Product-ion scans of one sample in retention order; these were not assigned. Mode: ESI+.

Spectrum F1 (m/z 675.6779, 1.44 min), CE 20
59.050;9, 87.045;9
89.060;41, 117.091;15
131.071;6, 133.086;39
177.112;18, 227.201;100
228.204;13, 375.199;5

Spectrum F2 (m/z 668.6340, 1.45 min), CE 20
59.050;38, 89.060;43
133.086;71, 199.133;66
209.063;34, 227.201;100
255.232;79, 283.704;34
395.313;42

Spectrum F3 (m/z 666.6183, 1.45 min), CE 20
59.050;100, 87.045;18
89.060;18, 104.036;12
115.076;17, 117.091;72
175.133;25, 227.201;16
255.232;14, 630.158;19

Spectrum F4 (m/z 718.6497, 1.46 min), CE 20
80.949;27, 89.060;100
97.052;26, 133.086;71
149.100;23, 172.923;23
227.201;49, 255.231;58

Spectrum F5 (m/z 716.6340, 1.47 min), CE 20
59.050;15, 71.066;100
71.069;15, 89.061;10
101.060;39, 117.091;12
133.086;17, 227.200;20
433.050;6, 469.504;6

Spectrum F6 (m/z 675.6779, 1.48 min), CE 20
59.050;12, 87.045;7
89.060;38, 109.102;6
117.091;15, 133.086;38
175.133;6, 177.113;13
227.201;100, 228.204;6

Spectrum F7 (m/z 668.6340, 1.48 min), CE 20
59.050;54, 89.060;63
133.086;61, 183.132;40
199.133;55, 227.201;100
255.233;84, 369.299;77
579.606;55, 649.726;47

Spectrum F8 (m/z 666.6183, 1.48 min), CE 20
59.050;100, 89.060;13
117.091;51, 123.874;15
133.086;20, 175.133;24
227.201;25, 233.174;22
255.234;21, 531.410;13

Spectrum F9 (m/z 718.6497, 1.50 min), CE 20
65.961;24, 73.084;27
89.060;49, 119.039;25
133.086;100, 137.102;28
177.112;49, 184.074;26
227.203;30, 255.232;57

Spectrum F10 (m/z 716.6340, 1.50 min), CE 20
59.050;37, 89.060;34
101.060;100, 117.091;28
133.086;38, 218.265;13
227.200;39, 259.287;13
414.901;13, 477.180;15

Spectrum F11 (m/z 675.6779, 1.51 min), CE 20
59.050;24, 87.045;8
89.060;39, 117.091;24
133.086;26, 175.133;11
177.113;10, 227.200;100
228.204;8, 482.871;8

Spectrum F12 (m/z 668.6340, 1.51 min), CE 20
59.050;67, 89.060;100
108.893;49, 111.046;45
133.086;66, 148.065;50
199.133;95, 227.201;87
255.233;60, 460.438;55

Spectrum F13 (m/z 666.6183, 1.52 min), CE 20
59.050;100, 115.076;17
117.092;80, 133.086;22
175.133;38, 193.237;14
202.948;15, 233.174;15
457.533;15, 630.153;21

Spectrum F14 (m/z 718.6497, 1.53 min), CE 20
89.060;91, 133.086;100
177.112;58, 255.231;85
256.942;43, 472.958;40
658.141;59, 684.994;45

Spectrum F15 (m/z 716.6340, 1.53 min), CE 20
52.910;17, 59.050;38
89.061;30, 101.060;100
117.091;28, 131.105;14
133.086;38, 227.201;26
266.934;18, 595.806;16

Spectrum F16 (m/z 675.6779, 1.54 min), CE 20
59.050;14, 71.061;13
71.066;100, 71.069;16
89.060;16, 117.092;8
133.086;14, 175.133;7
195.173;7, 227.201;32

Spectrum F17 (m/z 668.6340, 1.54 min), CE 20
117.091;79, 199.133;100
204.262;90, 227.200;82
255.233;83, 256.236;83
333.963;76, 409.330;83
438.274;75, 467.653;76

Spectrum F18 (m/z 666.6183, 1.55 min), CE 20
59.050;100, 89.060;18
115.076;15, 117.092;76
133.086;24, 175.132;39
177.112;17, 233.175;32
630.158;16, 661.753;17

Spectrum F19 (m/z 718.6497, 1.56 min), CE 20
58.053;36, 73.029;38
89.060;95, 133.086;100
153.803;39, 247.120;37
275.121;40, 346.006;39
555.599;35, 646.632;40

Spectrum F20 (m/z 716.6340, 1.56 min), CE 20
59.050;50, 80.949;18
87.045;18, 89.060;36
101.060;100, 117.091;27
133.086;53, 177.112;35
227.200;33, 233.173;18

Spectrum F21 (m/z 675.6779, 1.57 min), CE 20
57.991;26, 59.050;74
89.060;34, 117.091;100
133.086;58, 175.133;49
177.113;43, 227.201;68
283.781;28, 360.702;29

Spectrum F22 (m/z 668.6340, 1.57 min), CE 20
59.050;7, 71.065;100
89.060;7, 199.132;8
227.201;11, 293.731;6
395.316;7, 589.797;6

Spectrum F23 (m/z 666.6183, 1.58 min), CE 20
59.050;100, 89.060;11
115.076;15, 117.091;63
133.086;16, 175.133;40
276.269;12, 399.719;12
407.378;14, 578.321;14

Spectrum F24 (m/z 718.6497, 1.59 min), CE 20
89.060;69, 133.086;100
255.230;50, 607.810;48

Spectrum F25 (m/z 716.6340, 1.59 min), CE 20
59.050;46, 87.045;21
89.060;34, 101.060;100
117.091;51, 133.086;54
175.132;32, 177.112;29
227.200;34, 576.754;23

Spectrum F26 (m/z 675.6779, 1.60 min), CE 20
59.050;100, 89.060;60
117.091;83, 133.086;65
227.200;43, 502.041;31
629.682;34

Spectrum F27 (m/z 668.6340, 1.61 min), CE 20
87.044;71, 133.086;96
177.113;65, 199.132;94
227.200;100, 255.233;73
317.926;58, 369.299;83
409.331;68, 543.311;63

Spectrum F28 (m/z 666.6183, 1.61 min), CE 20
59.050;58, 66.904;7
71.060;24, 71.065;100
71.068;23, 115.076;9
117.091;33, 175.133;22
233.175;8, 419.710;7

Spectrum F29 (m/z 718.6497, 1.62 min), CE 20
59.050;41, 89.061;78
133.086;100, 184.074;53
227.201;49, 255.229;38
383.929;39, 446.722;35
515.409;35, 639.292;36

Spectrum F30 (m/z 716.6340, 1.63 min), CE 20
58.063;16, 59.050;47
89.060;37, 101.060;100
117.091;38, 133.086;46
227.201;43, 233.175;17
500.366;17, 663.140;17

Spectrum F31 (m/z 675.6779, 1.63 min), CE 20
59.050;100, 77.969;26
89.060;48, 117.091;84
133.085;52, 175.133;31
335.346;27, 345.761;27
548.662;28

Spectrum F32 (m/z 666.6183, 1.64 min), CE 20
59.050;100, 87.044;13
89.061;19, 117.091;81
133.086;22, 141.935;12
175.133;41, 233.174;17
258.206;12, 359.941;12

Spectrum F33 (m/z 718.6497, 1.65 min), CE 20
89.061;79, 98.909;35
133.086;100, 164.995;36
177.112;39, 184.072;37
459.077;35, 570.183;37
587.360;35, 619.350;34

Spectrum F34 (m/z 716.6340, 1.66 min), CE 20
59.050;49, 89.060;44
101.060;100, 117.091;29
133.086;38, 152.901;14
177.112;20, 227.201;54
361.123;14, 663.871;14

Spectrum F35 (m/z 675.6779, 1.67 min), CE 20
59.050;79, 89.060;50
117.091;100, 118.095;25
133.087;59, 175.133;36
227.201;45, 347.338;23
527.822;28, 554.989;24

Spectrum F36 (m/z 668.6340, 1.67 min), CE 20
59.050;40, 133.086;67
181.868;38, 227.200;100
369.301;56, 409.332;47
464.317;41, 524.199;39
537.545;42

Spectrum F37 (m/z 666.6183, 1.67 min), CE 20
59.050;100, 89.061;11
115.076;17, 117.091;51
118.095;9, 133.086;17
175.133;29, 258.726;10
286.920;10, 449.384;11

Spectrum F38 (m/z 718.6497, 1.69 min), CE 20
66.087;37, 89.060;100
127.065;34, 133.086;93
140.069;37, 179.801;36
517.735;40

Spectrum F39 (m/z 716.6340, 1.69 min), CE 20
59.050;62, 89.060;60
101.060;100, 117.091;42
133.086;75, 159.102;24
177.112;44, 227.200;33
251.295;21, 309.280;19

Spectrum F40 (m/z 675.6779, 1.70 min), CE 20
59.050;100, 89.060;30
117.091;68, 118.095;21
133.087;38, 268.126;23
323.187;26, 539.813;21
570.266;21, 615.810;22

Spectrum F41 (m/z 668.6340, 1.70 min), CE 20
50.060;45, 133.086;77
138.029;56, 227.200;78
231.974;70, 326.178;57
369.301;100, 395.770;54
459.439;54

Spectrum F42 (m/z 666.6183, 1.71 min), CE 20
59.050;100, 73.029;15
115.075;17, 117.091;86
133.086;18, 175.133;43
233.176;22, 323.243;15
395.127;16, 460.306;15

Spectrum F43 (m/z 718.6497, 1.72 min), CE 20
71.061;100, 71.065;63
71.068;23, 89.060;21
133.086;40, 177.112;14
225.170;10, 255.232;16
294.109;10, 405.755;12

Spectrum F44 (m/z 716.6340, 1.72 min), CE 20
59.050;54, 87.045;18
89.060;58, 101.060;100
117.091;33, 133.086;61
175.132;20, 177.112;34
227.201;38, 248.023;16

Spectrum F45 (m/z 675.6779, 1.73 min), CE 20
59.050;100, 64.986;24
89.060;61, 117.092;58
133.086;36, 175.134;26
177.113;27, 267.124;30
323.189;26, 619.595;32

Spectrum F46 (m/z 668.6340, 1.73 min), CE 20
59.050;54, 89.060;88
97.870;58, 133.086;100
199.133;75, 217.849;56
240.900;52, 256.235;68
500.465;61, 563.502;82

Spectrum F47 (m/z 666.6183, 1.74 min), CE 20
59.050;100, 60.053;14
117.091;75, 118.094;12
133.086;14, 175.133;23
233.173;26, 315.027;12
325.068;12, 416.435;11

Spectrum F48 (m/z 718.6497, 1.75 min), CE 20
67.904;34, 72.925;32
89.060;91, 133.086;100
141.008;45, 177.112;56
197.956;38, 221.140;36
255.232;59, 505.570;38

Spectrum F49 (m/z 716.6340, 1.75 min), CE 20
59.050;24, 71.062;100
89.060;28, 101.060;41
117.091;20, 133.086;30
133.095;7, 177.112;14
309.279;9, 519.331;7

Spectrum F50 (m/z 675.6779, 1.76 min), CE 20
59.050;100, 89.060;49
117.091;83, 133.086;40
177.112;33, 323.185;45
324.191;39, 416.178;39
434.189;41, 528.302;47

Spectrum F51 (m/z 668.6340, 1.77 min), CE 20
88.122;56, 89.060;100
117.091;59, 133.086;60
199.133;94, 215.128;63
255.231;94, 261.992;53
353.853;56, 395.313;63

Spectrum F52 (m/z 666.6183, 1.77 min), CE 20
59.050;100, 89.060;12
115.075;10, 117.091;73
175.133;30, 176.136;9
233.175;19, 270.773;10
403.267;10, 474.940;12

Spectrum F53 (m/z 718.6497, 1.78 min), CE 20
89.060;100, 132.092;30
133.086;93, 161.878;34
184.074;45, 255.231;52
400.300;35, 458.816;31

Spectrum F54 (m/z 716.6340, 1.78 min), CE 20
59.050;44, 89.060;64
101.060;100, 117.091;31
133.086;67, 177.113;26
231.233;18, 309.277;23
503.307;22, 691.863;19

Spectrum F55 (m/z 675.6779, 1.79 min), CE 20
59.050;99, 117.091;100
133.086;50, 267.122;45
323.186;42, 324.189;63
434.189;76, 472.237;59
490.250;52, 528.301;83

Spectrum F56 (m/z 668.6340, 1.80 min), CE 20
59.050;69, 115.075;57
185.144;56, 199.132;98
227.201;76, 255.230;100
256.234;77, 369.299;73
567.827;64

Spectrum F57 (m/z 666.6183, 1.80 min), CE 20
59.050;100, 89.061;18
115.075;13, 117.091;73
133.086;13, 175.133;17
233.175;16, 255.233;14
518.855;11, 584.909;10

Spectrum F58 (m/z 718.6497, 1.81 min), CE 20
68.149;22, 69.332;21
88.633;21, 89.060;56
97.706;100, 122.815;21
133.086;38, 160.435;21
227.407;26, 552.163;23

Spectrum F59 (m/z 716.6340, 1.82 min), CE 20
59.050;37, 89.060;64
101.060;88, 117.091;45
133.086;100, 175.132;17
177.112;42, 227.203;18
309.281;24, 503.306;21

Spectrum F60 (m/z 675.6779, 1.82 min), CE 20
59.050;17, 71.062;100
133.086;10, 267.122;14
268.125;10, 323.187;14
324.188;12, 434.189;18
472.239;13, 528.305;17

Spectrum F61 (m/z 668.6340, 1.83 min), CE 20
59.050;100, 89.060;83
133.086;84, 199.132;98
215.129;62, 255.232;59
356.148;52, 369.298;85
395.316;49, 409.329;62

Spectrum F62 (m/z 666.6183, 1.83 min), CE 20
57.034;9, 59.050;100
73.029;8, 80.015;8
115.076;13, 117.091;53
133.086;14, 175.133;36
194.138;8, 233.175;16

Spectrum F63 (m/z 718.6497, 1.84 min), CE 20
73.029;88, 90.044;64
101.061;84, 133.086;92
134.846;59, 166.082;71
184.074;100, 225.142;73
661.618;72, 707.039;79

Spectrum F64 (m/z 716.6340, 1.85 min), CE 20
59.050;50, 89.060;61
101.060;71, 117.091;27
133.086;100, 177.112;47
309.279;17, 352.183;14
503.307;29, 674.429;15

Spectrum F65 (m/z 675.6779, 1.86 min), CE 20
59.050;93, 117.091;77
267.121;55, 323.186;62
324.188;84, 433.185;65
434.188;87, 472.240;68
490.250;72, 528.304;100

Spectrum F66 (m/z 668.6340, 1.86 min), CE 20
71.059;62, 71.064;100
71.067;21, 89.061;10
114.069;10, 133.086;11
196.854;10

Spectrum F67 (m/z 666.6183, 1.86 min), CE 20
59.050;100, 89.060;14
117.091;68, 126.067;7
133.086;13, 135.889;8
175.133;40, 176.137;13
177.112;8, 233.174;14

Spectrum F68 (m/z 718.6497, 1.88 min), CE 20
51.900;36, 80.949;42
89.060;43, 133.087;100
163.122;41, 177.111;43
213.787;43, 249.198;39
330.102;45

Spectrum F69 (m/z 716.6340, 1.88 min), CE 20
59.050;32, 87.045;21
89.060;86, 101.060;75
117.091;18, 133.086;100
177.112;51, 243.817;13
503.310;14, 601.719;13

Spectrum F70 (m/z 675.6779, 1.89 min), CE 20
59.050;44, 117.091;60
175.133;47, 324.188;51
416.178;50, 433.184;48
434.189;70, 472.239;55
490.252;68, 528.306;100

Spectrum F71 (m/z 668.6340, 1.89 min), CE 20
56.028;45, 59.050;44
133.086;80, 177.114;48
181.997;45, 199.134;100
395.316;56

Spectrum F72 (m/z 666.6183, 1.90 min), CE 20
57.034;14, 59.050;97
71.058;42, 71.063;100
117.091;81, 118.095;15
133.086;11, 175.134;39
176.137;10, 233.175;20

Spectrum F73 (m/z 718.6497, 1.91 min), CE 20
80.035;43, 89.060;100
117.091;58, 133.086;88
164.848;48, 308.847;49

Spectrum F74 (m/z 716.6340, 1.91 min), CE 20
59.050;42, 87.045;12
89.060;80, 101.060;60
117.091;27, 133.086;100
175.133;19, 177.112;46
309.279;24, 503.308;22

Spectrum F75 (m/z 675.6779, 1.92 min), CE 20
59.050;57, 117.091;43
267.123;56, 323.185;55
324.189;69, 433.183;41
434.189;76, 472.241;50
490.251;57, 528.304;100

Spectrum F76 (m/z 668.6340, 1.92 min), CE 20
59.050;100, 89.060;55
100.001;56, 133.087;66
199.133;77, 215.127;60
227.201;83, 290.990;65
395.316;62, 491.124;64

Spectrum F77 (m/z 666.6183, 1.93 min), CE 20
59.050;100, 87.045;11
89.060;12, 117.091;63
118.095;13, 133.086;10
175.133;35, 176.135;12
396.770;10, 426.813;12

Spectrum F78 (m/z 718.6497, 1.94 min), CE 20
65.055;38, 89.060;100
122.884;34, 133.086;81
225.083;36, 455.673;38
486.748;39, 713.285;46

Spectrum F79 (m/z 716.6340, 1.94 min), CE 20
59.050;39, 87.045;18
89.060;89, 101.060;60
115.075;11, 117.091;28
133.086;100, 177.112;55
221.138;18, 503.306;30

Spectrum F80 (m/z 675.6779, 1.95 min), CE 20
267.122;70, 323.185;100
324.189;66, 415.174;44
416.179;52, 433.184;63
434.188;87, 472.240;83
490.252;65, 528.307;88

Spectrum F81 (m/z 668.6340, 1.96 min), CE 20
66.970;36, 76.048;30
117.091;46, 199.133;100
313.986;34, 409.328;54
507.924;54, 634.296;43

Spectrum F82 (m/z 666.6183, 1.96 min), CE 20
59.050;100, 77.002;9
89.060;20, 115.076;16
117.091;53, 133.086;13
175.133;32, 283.261;9

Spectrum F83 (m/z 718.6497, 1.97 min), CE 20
59.050;35, 89.061;71
105.065;28, 133.086;100
597.455;32

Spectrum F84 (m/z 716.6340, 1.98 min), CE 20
59.050;29, 87.045;13
89.060;65, 101.060;44
117.091;23, 133.086;100
175.133;10, 177.112;48
309.278;11, 503.307;25

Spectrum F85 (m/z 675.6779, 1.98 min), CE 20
59.050;63, 117.091;45
268.127;50, 323.186;71
324.188;73, 433.185;46
434.188;67, 472.240;66
490.252;57, 528.304;100

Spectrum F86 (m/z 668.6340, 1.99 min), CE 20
59.050;66, 76.032;37
89.060;45, 117.091;54
133.086;49, 181.218;40
199.133;100, 311.261;39
466.020;41, 596.718;40

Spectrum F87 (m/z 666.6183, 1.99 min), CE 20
59.050;100, 81.921;13
87.045;16, 89.060;19
117.091;44, 133.086;20
175.133;19, 233.175;20
292.789;14, 401.762;13

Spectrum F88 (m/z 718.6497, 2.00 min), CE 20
54.940;10, 59.050;11
71.058;69, 71.063;100
71.065;33, 89.061;14
117.092;11, 133.086;15
183.884;10, 184.073;16

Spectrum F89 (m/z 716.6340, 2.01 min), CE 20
59.050;31, 89.060;82
101.060;42, 117.092;16
133.086;100, 175.133;11
177.112;51, 221.139;13
309.280;9, 503.305;32

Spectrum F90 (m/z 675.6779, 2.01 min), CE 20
59.050;59, 117.091;71
267.123;55, 323.185;100
324.188;83, 433.184;58
434.190;86, 472.240;64
490.253;64, 528.307;76

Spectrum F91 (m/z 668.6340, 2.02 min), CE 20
59.050;80, 85.996;52
94.939;58, 117.091;76
127.115;62, 133.085;80
199.132;85, 199.246;63
256.059;54, 369.300;100

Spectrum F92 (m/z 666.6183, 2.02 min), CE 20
59.050;100, 89.060;36
114.949;22, 117.091;70
118.094;30, 133.086;25
142.882;28, 160.941;25
175.132;43, 340.688;27

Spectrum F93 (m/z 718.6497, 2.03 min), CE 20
89.060;70, 117.091;40
133.086;100, 134.089;40
162.897;40, 177.113;37
184.073;34, 276.190;35
341.348;37, 579.557;40

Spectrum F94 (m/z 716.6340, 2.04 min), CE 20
59.050;29, 71.060;94
87.045;14, 89.060;74
101.060;42, 117.091;18
133.086;100, 177.112;45
221.138;10, 503.307;30

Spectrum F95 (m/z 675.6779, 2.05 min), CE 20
59.050;67, 117.092;59
267.120;54, 323.185;94
324.189;49, 433.184;59
434.189;94, 472.242;68
490.253;71, 528.306;100

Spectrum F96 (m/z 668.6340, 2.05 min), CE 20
59.050;83, 94.985;35
116.956;40, 117.092;42
177.112;36, 199.133;100
215.128;44, 272.159;43
468.537;51, 563.503;47

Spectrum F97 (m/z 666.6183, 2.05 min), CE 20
59.050;100, 89.060;41
96.954;24, 117.091;54
127.894;24, 133.086;28
175.097;23, 175.132;25
281.708;29, 333.067;25

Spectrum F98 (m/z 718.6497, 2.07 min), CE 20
89.060;100, 117.091;35
133.086;40, 177.112;43
184.073;44, 210.219;34
234.012;30, 270.288;30
277.758;37, 458.547;33

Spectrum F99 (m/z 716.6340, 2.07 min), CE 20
59.050;24, 87.045;11
89.060;68, 101.060;47
117.091;19, 133.086;100
175.133;9, 177.112;40
218.804;8, 503.308;21

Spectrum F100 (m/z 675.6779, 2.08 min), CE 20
59.050;79, 117.091;100
267.123;50, 323.186;76
324.189;77, 433.187;47
434.190;82, 472.242;54
490.251;63, 528.306;90

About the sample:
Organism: Homo sapiens
Instrument: Thermo Q Exactive Plus Orbitrap
Clinical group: obese
Material: adipose tissue
Sample: depot location: Visceral
Data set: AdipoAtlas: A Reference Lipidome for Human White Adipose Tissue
